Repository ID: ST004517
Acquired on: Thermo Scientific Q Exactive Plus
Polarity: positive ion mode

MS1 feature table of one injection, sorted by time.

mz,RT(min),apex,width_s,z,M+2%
615.713,10.21,4.9e6,6,3,-
604.362,10.21,2.1e6,5,3,-
610.038,10.21,1.9e6,6,3,-
598.687,10.21,1.6e6,5,3,-
466.294,10.21,1.1e6,4,2,-
453.524,10.21,6.5e5,5,2,-
453.774,10.21,6.4e5,4,-,-
449.267,10.21,6.3e5,5,2,-
457.781,10.21,5.9e5,6,2,-
466.757,10.22,4.1e6,4,2,-
472.042,10.22,3.3e6,4,2,-
480.555,10.22,3.2e6,4,2,-
467.785,10.22,3.1e6,4,2,-
629.053,10.22,3.0e6,4,3,-
472.293,10.22,2.9e6,4,2,-
634.728,10.22,2.9e6,4,3,-
468.036,10.22,2.9e6,4,-,-
476.298,10.22,2.8e6,4,2,-
480.806,10.22,2.8e6,4,-,-
431.244,10.22,2.6e6,6,2,-
623.378,10.22,2.6e6,4,3,-
476.549,10.22,2.6e6,4,-,-
458.243,10.22,2.4e6,4,2,-
488.641,10.22,1.5e6,5,3,-
605.696,10.22,1.4e6,6,3,-
422.730,10.22,1.3e6,6,2,-
414.217,10.22,9.4e5,6,2,-
482.631,10.22,7.9e5,6,3,-
932.506,10.22,7.9e5,4,1,-
477.051,10.22,7.2e5,3,-,-
476.956,10.22,6.9e5,6,-,-
468.538,10.22,6.8e5,4,-,-
723.442,10.22,6.5e5,4,2,-
481.308,10.22,6.3e5,4,-,-
485.564,10.23,1.7e6,4,-,-
376.233,10.23,6.3e5,4,-,-
119.086,10.25,8.2e5,6,-,-
400.269,10.25,7.6e5,3,-,-
415.321,10.25,6.0e5,4,-,-
630.388,10.26,3.9e6,6,3,-
477.551,10.26,1.6e6,5,-,-
624.713,10.26,1.4e6,6,3,-
619.037,10.26,1.4e6,5,3,-
460.247,10.26,1.2e6,7,2,-
613.363,10.26,1.0e6,6,3,-
464.530,10.26,1.0e6,4,2,-
464.781,10.26,7.8e5,5,-,-
460.273,10.26,7.8e5,5,2,-
460.524,10.26,7.3e5,3,-,-
468.787,10.26,7.1e5,6,2,-
416.220,10.26,6.7e5,9,2,-
473.295,10.26,6.5e5,5,-,-
469.037,10.26,6.5e5,4,-,-
473.044,10.26,6.1e5,6,2,-
655.079,10.27,4.3e6,4,3,-
483.299,10.27,3.0e6,4,-,-
487.556,10.27,3.0e6,4,-,-
491.561,10.27,3.0e6,4,2,-
483.048,10.27,3.0e6,4,2,-
491.812,10.27,2.9e6,4,-,-
487.305,10.27,2.8e6,4,2,-
479.042,10.27,2.7e6,4,2,-
478.791,10.27,2.7e6,4,2,-
643.728,10.27,2.0e6,4,3,-
649.404,10.27,2.0e6,4,3,-
477.301,10.27,1.7e6,6,2,-
638.053,10.27,1.4e6,4,3,-
492.314,10.27,7.9e5,4,-,-
483.801,10.27,6.6e5,4,-,-
496.570,10.29,1.9e6,4,-,-
497.306,10.29,1.0e6,5,3,-
466.316,10.29,9.9e5,4,1,-
374.181,10.29,7.5e5,4,-,-
488.057,10.29,6.8e5,4,-,-
467.337,10.29,6.7e5,4,-,-
502.981,10.30,2.4e6,4,3,-
620.372,10.30,1.4e6,6,3,-
488.770,10.31,3.6e6,5,2,-
645.064,10.31,3.2e6,6,3,-
488.306,10.31,3.0e6,10,2,-
488.557,10.31,2.7e6,6,-,-
480.256,10.31,2.0e6,4,2,-
639.388,10.31,1.3e6,5,3,-
633.713,10.31,1.2e6,4,3,-
475.537,10.31,1.1e6,5,2,-
484.050,10.31,1.1e6,6,2,-
628.038,10.31,1.1e6,5,3,-
475.788,10.31,1.0e6,5,-,-
471.531,10.31,1.0e6,3,-,-
471.280,10.31,9.7e5,7,2,-
479.794,10.31,8.8e5,6,2,-
480.044,10.31,8.5e5,5,1,29
484.301,10.31,8.4e5,5,-,-
452.312,10.31,8.3e5,4,-,-
489.059,10.31,6.2e5,6,-,-
669.755,10.33,3.3e6,4,3,-
494.306,10.33,3.3e6,4,-,-
502.819,10.33,3.2e6,4,2,-
494.055,10.33,3.2e6,4,2,-
498.311,10.33,3.2e6,4,2,-
498.562,10.33,3.1e6,4,-,-
502.568,10.33,2.9e6,4,2,-
489.798,10.33,2.8e6,4,2,-
490.049,10.33,2.7e6,4,-,-
453.257,10.33,2.7e6,6,2,-
507.577,10.33,2.2e6,4,-,-
664.079,10.33,1.6e6,3,3,-
658.404,10.33,1.6e6,4,3,-
444.744,10.33,1.3e6,6,2,-
652.728,10.33,1.0e6,4,3,-
499.064,10.33,8.0e5,4,-,-
436.230,10.33,7.7e5,6,2,-
494.807,10.33,7.5e5,3,-,-
490.551,10.33,7.4e5,3,-,-
382.280,10.34,1.0e6,11,1,-
492.966,10.34,7.3e5,6,-,-
517.657,10.35,2.5e6,5,3,-
482.259,10.35,1.5e6,7,2,-
635.048,10.35,1.1e6,6,3,-
511.981,10.35,8.4e5,6,-,-
499.313,10.37,3.1e6,6,2,-
659.739,10.37,2.4e6,6,3,-
486.543,10.37,1.2e6,4,2,-
495.307,10.37,1.2e6,4,-,-
490.800,10.37,1.1e6,6,2,-
495.057,10.37,1.1e6,6,2,-
486.794,10.37,1.1e6,4,2,-
491.050,10.37,1.1e6,5,-,-
654.064,10.37,1.1e6,5,3,-
482.537,10.37,9.6e5,4,1,-
482.287,10.37,9.3e5,5,2,-
438.233,10.37,9.2e5,10,2,-
648.388,10.37,8.3e5,5,3,-
386.265,10.37,7.2e5,4,-,-
500.065,10.37,6.0e5,6,-,-
513.825,10.38,4.1e6,3,-,-
513.574,10.38,4.1e6,3,2,-
505.312,10.38,3.9e6,3,-,-
509.568,10.38,3.8e6,3,-,-
505.061,10.38,3.5e6,3,2,-
501.055,10.38,3.5e6,3,-,-
509.318,10.38,3.5e6,3,2,-
500.804,10.38,3.5e6,3,2,-
499.564,10.38,3.3e6,6,-,-
684.430,10.38,3.1e6,3,3,-
518.583,10.38,2.9e6,3,-,-
678.754,10.38,1.4e6,3,3,-
673.079,10.38,1.2e6,3,3,-
667.403,10.38,1.1e6,3,3,-
514.327,10.38,1.1e6,3,-,-
295.118,10.38,9.8e5,4,1,-
501.557,10.38,9.5e5,3,-,-
505.813,10.38,9.3e5,3,-,-
510.070,10.38,9.0e5,3,-,-
642.713,10.38,7.7e5,5,3,-
510.783,10.39,3.6e6,4,2,-
502.269,10.39,2.1e6,4,2,-
507.641,10.39,8.5e5,6,3,-
649.723,10.39,8.1e5,6,3,-
353.247,10.41,6.2e5,4,-,-
510.570,10.42,3.4e6,6,-,-
510.319,10.42,3.4e6,6,2,-
475.270,10.42,2.9e6,6,2,-
674.414,10.42,1.8e6,6,3,-
532.666,10.42,1.6e6,5,-,-
466.756,10.42,1.4e6,6,2,-
493.544,10.42,1.4e6,4,1,-
497.801,10.42,1.3e6,4,1,-
497.550,10.42,1.3e6,5,2,-
493.293,10.42,1.2e6,4,2,-
506.063,10.42,1.1e6,6,2,-
506.314,10.42,1.1e6,5,-,-
502.057,10.42,1.0e6,5,-,-
501.806,10.42,1.0e6,5,2,-
663.063,10.42,7.2e5,4,3,-
657.388,10.42,7.1e5,4,3,-
526.657,10.42,7.0e5,6,3,-
533.001,10.42,7.0e5,5,-,-
511.072,10.42,6.7e5,6,-,-
668.739,10.42,6.7e5,6,3,-
520.981,10.42,6.3e5,6,-,-
516.068,10.43,3.8e6,4,2,-
516.319,10.43,3.7e6,4,-,-
520.575,10.43,3.5e6,4,-,-
520.324,10.43,3.4e6,4,2,-
524.581,10.43,3.4e6,4,2,-
524.832,10.43,3.2e6,4,2,-
511.811,10.43,3.2e6,4,2,-
512.062,10.43,3.2e6,4,2,-
529.589,10.43,2.3e6,4,-,-
699.105,10.43,2.1e6,4,3,-
516.820,10.43,9.3e5,4,-,-
687.754,10.43,9.3e5,4,3,-
693.430,10.43,9.2e5,4,3,-
521.077,10.43,8.0e5,4,-,-
682.079,10.43,7.5e5,4,3,-
420.259,10.43,7.3e5,4,1,-
504.273,10.45,1.7e6,8,2,-
503.058,10.46,6.9e5,5,-,-
502.807,10.46,6.8e5,6,2,-
